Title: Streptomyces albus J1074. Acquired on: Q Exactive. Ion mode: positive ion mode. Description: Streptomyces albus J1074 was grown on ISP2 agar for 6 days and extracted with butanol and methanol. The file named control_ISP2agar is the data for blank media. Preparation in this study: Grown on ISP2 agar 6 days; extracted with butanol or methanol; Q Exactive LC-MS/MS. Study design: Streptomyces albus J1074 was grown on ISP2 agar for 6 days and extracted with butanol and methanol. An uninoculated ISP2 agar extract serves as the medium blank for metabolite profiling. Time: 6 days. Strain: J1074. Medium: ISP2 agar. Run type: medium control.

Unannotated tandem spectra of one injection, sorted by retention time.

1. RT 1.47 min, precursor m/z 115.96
m/z,Height
88.076,9
90.948,5
92.949,57
93.037,100
113.964,7
115.963,42

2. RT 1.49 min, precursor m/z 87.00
m/z,Height
87.005,100
87.045,34
87.081,2
87.092,4

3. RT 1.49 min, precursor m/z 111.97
m/z,Height
84.012,7
88.953,100
88.991,19
89.003,59
90.977,5
98.008,20
102.022,12
107.001,23
111.969,54

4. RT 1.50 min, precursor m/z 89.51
m/z,Height
87.005,100
87.506,2

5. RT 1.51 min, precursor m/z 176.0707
m/z,Height
106.992,1
130.065,39
148.076,6
158.060,31
176.071,100

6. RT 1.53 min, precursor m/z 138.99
m/z,Height
83.050,2
93.070,3
97.960,12
113.964,2
114.971,3
115.970,100
116.972,8
121.029,15

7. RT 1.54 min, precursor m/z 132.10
m/z,Height
86.097,100
90.904,31
90.948,7
99.004,8
104.009,1
113.964,23
121.966,3
122.019,21
132.102,5

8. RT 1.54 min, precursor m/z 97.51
m/z,Height
86.007,100
88.005,3
88.953,4
90.948,24

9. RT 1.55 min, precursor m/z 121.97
m/z,Height
80.946,97
98.956,24
116.966,100
121.967,1

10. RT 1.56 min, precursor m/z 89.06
m/z,Height
86.008,4
87.005,100

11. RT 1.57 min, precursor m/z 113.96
m/z,Height
86.060,1
90.948,100
91.058,4
96.081,3
100.944,1
108.958,5
113.964,69

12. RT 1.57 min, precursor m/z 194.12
m/z,Height
82.934,9
107.050,2
113.964,2
114.971,18
118.955,2
119.962,2
120.081,6
135.044,36
141.970,50
142.979,6
147.957,2
152.962,3
156.957,6
170.914,2
170.973,72
171.033,7
188.925,7
194.118,100

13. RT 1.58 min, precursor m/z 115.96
m/z,Height
88.076,21
90.948,7
92.949,58
93.037,100
113.964,9
115.963,51

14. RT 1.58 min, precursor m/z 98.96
m/z,Height
80.946,28
81.070,10
87.005,100
88.005,15
90.948,8
96.010,7
97.010,4

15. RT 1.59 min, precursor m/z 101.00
m/z,Height
82.943,12
83.050,100
89.002,64
90.001,5
91.066,3
98.008,19

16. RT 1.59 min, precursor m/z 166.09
m/z,Height
80.946,3
98.956,1
103.055,3
107.050,1
114.971,2
116.966,8
118.963,1
120.081,100
124.087,1
131.049,4
132.961,2
137.987,2
139.982,11
141.978,4
142.967,24
142.979,14
149.060,1
155.977,4
156.957,3

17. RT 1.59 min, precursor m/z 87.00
m/z,Height
85.007,100

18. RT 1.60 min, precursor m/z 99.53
m/z,Height
80.946,21
81.070,18
81.946,4
83.086,2
87.005,7
88.005,100
89.007,1
90.948,2
94.068,1
97.010,32

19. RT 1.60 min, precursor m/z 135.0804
m/z,Height
84.960,9
91.055,5
93.070,30
95.049,36
105.069,5
107.050,100
107.086,66
117.069,5
135.081,78

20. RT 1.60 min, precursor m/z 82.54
m/z,Height
80.035,100

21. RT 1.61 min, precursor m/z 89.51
m/z,Height
87.005,100
87.505,2

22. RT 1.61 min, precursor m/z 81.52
m/z,Height
80.058,5
81.018,90
81.070,100
81.516,6

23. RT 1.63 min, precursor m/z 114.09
m/z,Height
86.060,1
90.948,100
91.058,4
96.081,3
108.959,7
114.092,84

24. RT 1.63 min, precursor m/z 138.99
m/z,Height
83.050,3
93.070,3
97.065,1
97.960,13
113.964,2
114.971,3
115.970,100
116.972,8
121.029,14
121.102,2

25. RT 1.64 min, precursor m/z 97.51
m/z,Height
86.007,100
88.953,11
90.948,14
95.011,2

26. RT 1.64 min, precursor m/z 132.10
m/z,Height
80.946,1
86.097,100
90.904,36
90.948,8
99.004,9
104.009,1
108.914,3
113.964,22
121.966,3
122.019,25
132.102,6

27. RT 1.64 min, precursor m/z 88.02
m/z,Height
85.007,10
86.008,96
88.022,100

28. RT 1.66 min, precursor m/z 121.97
m/z,Height
80.946,97
97.008,1
98.956,23
116.966,100
121.966,1

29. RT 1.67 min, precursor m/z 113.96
m/z,Height
86.061,1
90.948,100
91.058,4
96.081,4
108.959,5
113.964,72

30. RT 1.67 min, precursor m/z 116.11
m/z,Height
84.960,9
88.076,9
90.948,8
92.949,51
93.037,100
97.960,5
113.964,6
116.107,48

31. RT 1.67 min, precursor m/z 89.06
m/z,Height
86.007,2
87.005,100

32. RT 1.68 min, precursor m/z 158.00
m/z,Height
97.008,26
98.976,1
102.092,3
106.992,95
111.969,9
113.964,1
125.003,100
130.065,6
141.978,1
158.003,6

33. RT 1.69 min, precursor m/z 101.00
m/z,Height
82.943,16
83.050,100
89.002,65
90.002,4
98.008,18
99.007,4

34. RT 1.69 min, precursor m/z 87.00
m/z,Height
80.989,100

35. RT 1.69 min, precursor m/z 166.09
m/z,Height
80.946,3
103.055,4
107.050,3
114.971,4
116.966,10
120.081,100
124.087,1
124.956,1
131.049,3
132.961,5
137.967,1
137.987,4
139.982,12
141.978,6
142.967,26
142.979,15
155.977,4
156.957,5

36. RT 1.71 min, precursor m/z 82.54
m/z,Height
80.035,100
82.538,11

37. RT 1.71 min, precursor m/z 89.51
m/z,Height
87.005,100
87.506,2

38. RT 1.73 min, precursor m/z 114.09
m/z,Height
90.948,100
91.058,4
96.081,4
108.959,8
114.092,76

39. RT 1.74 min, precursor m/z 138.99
m/z,Height
83.050,2
93.071,2
95.086,1
97.960,14
113.964,3
114.971,4
115.970,100
116.972,9
121.029,15
121.102,3

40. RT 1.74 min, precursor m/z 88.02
m/z,Height
86.007,100
88.022,64
